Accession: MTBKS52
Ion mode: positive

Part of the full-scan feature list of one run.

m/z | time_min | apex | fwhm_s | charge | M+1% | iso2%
512.514 | 15.91 | 4.5e1 | 7 | - | - | -
553.549 | 15.91 | 3.7e1 | 11 | - | - | -
534.496 | 15.91 | 3.7e1 | 5 | - | - | -
686.636 | 15.91 | 3.7e1 | 6 | - | - | -
575.514 | 15.91 | 3.5e1 | 3 | - | - | -
522.507 | 15.91 | 3.4e1 | 4 | - | - | -
539.530 | 15.91 | 3.1e1 | 7 | - | - | -
142.991 | 15.91 | 2.4e1 | 5 | - | - | -
542.565 | 15.91 | 2.1e1 | 2 | - | - | -
380.342 | 15.91 | 1.7e1 | 6 | - | - | -
138.979 | 15.91 | 1.5e1 | 6 | - | - | -
662.648 | 15.91 | 4.6e1 | 12 | - | - | -
602.560 | 15.91 | 4.4e1 | 16 | - | - | -
692.675 | 15.91 | 2.5e1 | 3 | - | - | -
555.555 | 15.91 | 1.9e1 | 6 | - | - | -
441.316 | 15.91 | 1.7e1 | 6 | - | - | -
102.127 | 15.91 | 1.6e1 | 2 | - | - | -
497.476 | 15.91 | 1.2e1 | 4 | - | - | -
456.444 | 15.91 | 1.2e1 | 4 | - | - | -
758.727 | 15.91 | 1.1e1 | 4 | - | - | -
632.587 | 15.92 | 4.8e1 | 4 | - | - | -
243.885 | 15.92 | 4.8e1 | 7 | - | - | -
664.663 | 15.92 | 3.9e1 | 5 | - | - | -
659.619 | 15.92 | 3.4e1 | 6 | - | - | -
101.509 | 15.92 | 2.1e1 | 12 | - | - | -
627.543 | 15.92 | 1.4e1 | 3 | - | - | -
243.890 | 15.93 | 4.3e1 | 5 | - | - | -
395.210 | 15.93 | 2.7e1 | 4 | - | - | -
704.701 | 15.93 | 2.3e1 | 6 | - | - | -
587.523 | 15.93 | 1.7e1 | 4 | - | - | -
715.654 | 15.93 | 1.5e1 | 5 | - | - | -
182.967 | 15.94 | 3.2e1 | 12 | - | - | -
614.558 | 15.94 | 3.2e1 | 6 | - | - | -
408.366 | 15.94 | 1.7e1 | 4 | - | - | -
554.551 | 15.95 | 5.3e1 | 4 | - | - | -
551.530 | 15.95 | 3.7e1 | 20 | - | - | -
651.642 | 15.95 | 3.5e1 | 7 | - | - | -
560.508 | 15.95 | 3.3e1 | 17 | - | - | -
600.558 | 15.95 | 3.3e1 | 7 | - | - | -
631.584 | 15.95 | 2.9e1 | 4 | - | - | -
699.658 | 15.95 | 1.9e1 | 5 | - | - | -
336.315 | 15.95 | 1.1e1 | 4 | - | - | -
690.682 | 15.96 | 2.9e1 | 4 | - | - | -
391.279 | 15.96 | 1.8e1 | 4 | - | - | -
540.540 | 15.97 | 5.1e1 | 10 | - | - | -
570.584 | 15.97 | 3.1e1 | 8 | - | - | -
715.183 | 15.97 | 2.0e1 | 7 | - | - | -
723.661 | 15.97 | 1.6e1 | 5 | - | - | -
610.612 | 15.97 | 5.0e1 | 3 | - | - | -
595.600 | 15.97 | 4.1e1 | 6 | - | - | -
540.548 | 15.97 | 3.8e1 | 5 | - | - | -
688.671 | 15.97 | 3.1e1 | 4 | - | - | -
544.493 | 15.97 | 2.4e1 | 5 | - | - | -
105.957 | 15.97 | 1.0e1 | 3 | - | - | -
623.624 | 15.98 | 3.6e1 | 7 | - | - | -
694.694 | 15.98 | 1.9e1 | 5 | - | - | -
530.458 | 15.98 | 1.6e1 | 5 | - | - | -
687.645 | 15.99 | 2.2e1 | 6 | - | - | -
655.565 | 15.99 | 2.0e1 | 3 | - | - | -
712.654 | 15.99 | 2.0e1 | 5 | - | - | -
380.337 | 15.99 | 1.6e1 | 7 | - | - | -
182.191 | 16.00 | 3.9e1 | 12 | - | - | -
146.983 | 16.00 | 3.7e1 | 6 | - | - | -
617.561 | 16.00 | 3.6e1 | 5 | - | - | -
642.591 | 16.00 | 3.6e1 | 4 | - | - | -
534.496 | 16.00 | 3.4e1 | 9 | - | - | -
685.623 | 16.00 | 1.6e1 | 4 | - | - | -
477.395 | 16.00 | 1.0e1 | 4 | - | - | -
676.661 | 16.01 | 4.4e1 | 15 | - | - | -
647.622 | 16.01 | 3.4e1 | 10 | - | - | -
672.645 | 16.01 | 3.4e1 | 5 | - | - | -
661.613 | 16.01 | 3.2e1 | 5 | - | - | -
626.653 | 16.01 | 2.8e1 | 6 | - | - | -
557.469 | 16.01 | 2.5e1 | 5 | - | - | -
754.691 | 16.01 | 1.5e1 | 4 | - | - | -
562.523 | 16.02 | 5.2e1 | 10 | - | - | -
686.649 | 16.02 | 3.5e1 | 5 | - | - | -
649.626 | 16.02 | 2.9e1 | 3 | - | - | -
927.244 | 16.02 | 2.6e1 | 10 | - | - | -
714.685 | 16.02 | 2.3e1 | 7 | - | - | -
481.425 | 16.02 | 1.1e1 | 4 | - | - | -
585.616 | 16.02 | 1.1e1 | 6 | - | - | -
604.579 | 16.02 | 5.6e1 | 14 | - | - | -
579.561 | 16.02 | 4.1e1 | 6 | - | - | -
609.613 | 16.02 | 3.8e1 | 12 | - | - | -
335.276 | 16.02 | 1.6e1 | 3 | - | - | -
741.690 | 16.02 | 1.1e1 | 4 | - | - | -
472.482 | 16.02 | 9.1e0 | 4 | - | - | -
664.651 | 16.03 | 4.4e1 | 4 | - | - | -
243.886 | 16.03 | 3.4e1 | 9 | - | - | -
675.648 | 16.03 | 2.6e1 | 8 | - | - | -
186.977 | 16.03 | 2.3e1 | 5 | - | - | -
523.485 | 16.03 | 2.2e1 | 4 | - | - | -
142.989 | 16.03 | 2.1e1 | 8 | - | - | -
510.502 | 16.04 | 3.9e1 | 9 | - | - | -
688.683 | 16.04 | 3.6e1 | 11 | - | - | -
589.534 | 16.04 | 3.3e1 | 4 | - | - | -
141.984 | 16.04 | 3.3e1 | 7 | - | - | -
537.501 | 16.04 | 3.1e1 | 7 | - | - | -
553.540 | 16.04 | 3.1e1 | 4 | - | - | -
508.476 | 16.04 | 3.1e1 | 8 | - | - | -
542.574 | 16.04 | 2.2e1 | 5 | - | - | -
514.533 | 16.04 | 1.8e1 | 7 | - | - | -
593.377 | 16.04 | 1.2e1 | 3 | - | - | -
660.632 | 16.05 | 4.5e1 | 13 | - | - | -
556.577 | 16.05 | 3.1e1 | 4 | - | - | -
506.461 | 16.05 | 2.4e1 | 4 | - | - | -
406.329 | 16.06 | 5.6e1 | 6 | - | - | -
674.652 | 16.06 | 4.3e1 | 5 | - | - | -
617.576 | 16.06 | 3.0e1 | 8 | - | - | -
563.521 | 16.06 | 3.0e1 | 4 | - | - | -
384.352 | 16.06 | 2.5e1 | 3 | - | - | -
718.711 | 16.06 | 2.4e1 | 4 | 1 | 33 | -
520.470 | 16.06 | 2.2e1 | 4 | - | - | -
611.629 | 16.06 | 2.2e1 | 13 | - | - | -
380.330 | 16.06 | 1.7e1 | 3 | - | - | -
501.379 | 16.06 | 1.4e1 | 4 | - | - | -
531.464 | 16.06 | 1.3e1 | 2 | - | - | -
662.650 | 16.07 | 4.9e1 | 4 | - | - | -
605.575 | 16.07 | 4.8e1 | 8 | - | - | -
182.190 | 16.07 | 3.4e1 | 3 | - | - | -
561.518 | 16.07 | 2.2e1 | 4 | - | - | -
708.514 | 16.07 | 1.5e1 | 5 | - | - | -
668.587 | 16.07 | 1.3e1 | 4 | - | - | -
648.636 | 16.08 | 5.3e1 | 4 | - | - | -
577.547 | 16.08 | 4.3e1 | 4 | - | - | -
663.654 | 16.08 | 4.0e1 | 6 | - | - | -
522.503 | 16.08 | 3.5e1 | 12 | - | - | -
740.677 | 16.08 | 1.6e1 | 7 | - | - | -
468.446 | 16.08 | 1.3e1 | 5 | - | - | -
633.594 | 16.08 | 3.7e1 | 5 | - | - | -
569.581 | 16.08 | 2.7e1 | 3 | - | - | -
113.018 | 16.08 | 2.4e1 | 6 | - | - | -
556.565 | 16.08 | 2.1e1 | 6 | - | - | -
186.983 | 16.08 | 2.1e1 | 5 | - | - | -
440.369 | 16.08 | 1.7e1 | 5 | - | - | -
100.009 | 16.08 | 1.5e1 | 8 | - | - | -
490.433 | 16.08 | 1.0e1 | 3 | - | - | -
472.469 | 16.08 | 9.1e0 | 4 | - | - | -
636.636 | 16.09 | 5.3e1 | 6 | - | - | -
565.548 | 16.09 | 5.1e1 | 11 | - | - | -
581.568 | 16.09 | 3.8e1 | 5 | - | - | -
927.258 | 16.09 | 2.0e1 | 3 | - | - | -
742.705 | 16.09 | 1.5e1 | 8 | - | - | -
440.354 | 16.09 | 1.4e1 | 5 | - | - | -
512.411 | 16.09 | 9.8e0 | 6 | - | - | -
536.513 | 16.10 | 5.3e1 | 37 | - | - | -
593.582 | 16.10 | 4.4e1 | 4 | - | - | -
548.519 | 16.10 | 4.3e1 | 12 | - | - | -
341.281 | 16.10 | 2.0e1 | 4 | - | - | -
630.595 | 16.11 | 4.8e1 | 19 | - | - | -
653.661 | 16.11 | 2.6e1 | 5 | - | - | -
339.349 | 16.11 | 2.5e1 | 8 | - | - | -
706.710 | 16.11 | 2.5e1 | 4 | - | - | -
424.371 | 16.11 | 2.4e1 | 3 | - | - | -
223.990 | 16.11 | 2.2e1 | 5 | - | - | -
573.512 | 16.11 | 2.1e1 | 8 | - | - | -
668.603 | 16.11 | 2.0e1 | 4 | - | - | -
102.092 | 16.11 | 1.8e1 | 3 | - | - | -
541.555 | 16.11 | 1.5e1 | 3 | - | - | -
554.561 | 16.12 | 5.3e1 | 5 | - | - | -
607.587 | 16.12 | 3.8e1 | 5 | - | - | -
498.498 | 16.12 | 2.3e1 | 4 | - | - | -
112.520 | 16.12 | 1.9e1 | 7 | - | - | -
507.470 | 16.12 | 1.7e1 | 5 | - | - | -
585.510 | 16.12 | 1.5e1 | 5 | - | - | -
638.652 | 16.13 | 5.0e1 | 17 | - | - | -
588.542 | 16.13 | 4.7e1 | 4 | 1 | 58 | -
600.548 | 16.13 | 3.8e1 | 11 | 1 | 62 | -
686.659 | 16.13 | 3.0e1 | 6 | - | - | -
532.494 | 16.13 | 2.2e1 | 4 | - | - | -
101.506 | 16.13 | 1.1e1 | 4 | - | - | -
610.623 | 16.13 | 5.5e1 | 6 | - | - | -
642.583 | 16.13 | 3.3e1 | 4 | - | - | -
535.494 | 16.13 | 2.5e1 | 4 | - | - | -
613.510 | 16.13 | 1.9e1 | 4 | - | - | -
554.554 | 16.14 | 5.4e1 | 9 | 1 | 49 | -
146.984 | 16.14 | 4.7e1 | 8 | - | - | -
579.573 | 16.14 | 4.4e1 | 4 | - | - | -
561.503 | 16.14 | 2.9e1 | 5 | - | - | -
407.337 | 16.14 | 2.5e1 | 13 | - | - | -
927.240 | 16.14 | 2.2e1 | 4 | - | - | -
495.470 | 16.14 | 1.2e1 | 7 | - | - | -
581.578 | 16.15 | 4.2e1 | 5 | - | - | -
553.549 | 16.15 | 4.1e1 | 8 | - | - | -
575.527 | 16.15 | 2.7e1 | 4 | - | - | -
512.524 | 16.16 | 3.8e1 | 7 | - | - | -
744.617 | 16.16 | 1.4e1 | 4 | - | - | -
489.322 | 16.16 | 1.4e1 | 6 | - | - | -
525.521 | 16.17 | 2.8e1 | 6 | - | - | -
599.516 | 16.17 | 2.8e1 | 4 | - | - | -
555.565 | 16.17 | 2.6e1 | 6 | - | - | -
393.299 | 16.17 | 1.9e1 | 9 | - | - | -
542.565 | 16.17 | 1.9e1 | 4 | - | - | -
603.547 | 16.18 | 3.5e1 | 5 | - | - | -
357.268 | 16.18 | 2.4e1 | 10 | - | - | -
671.608 | 16.18 | 1.4e1 | 4 | - | - | -
646.613 | 16.19 | 5.6e1 | 15 | - | - | -
560.508 | 16.19 | 3.5e1 | 6 | - | - | -
661.633 | 16.19 | 3.5e1 | 6 | - | - | -
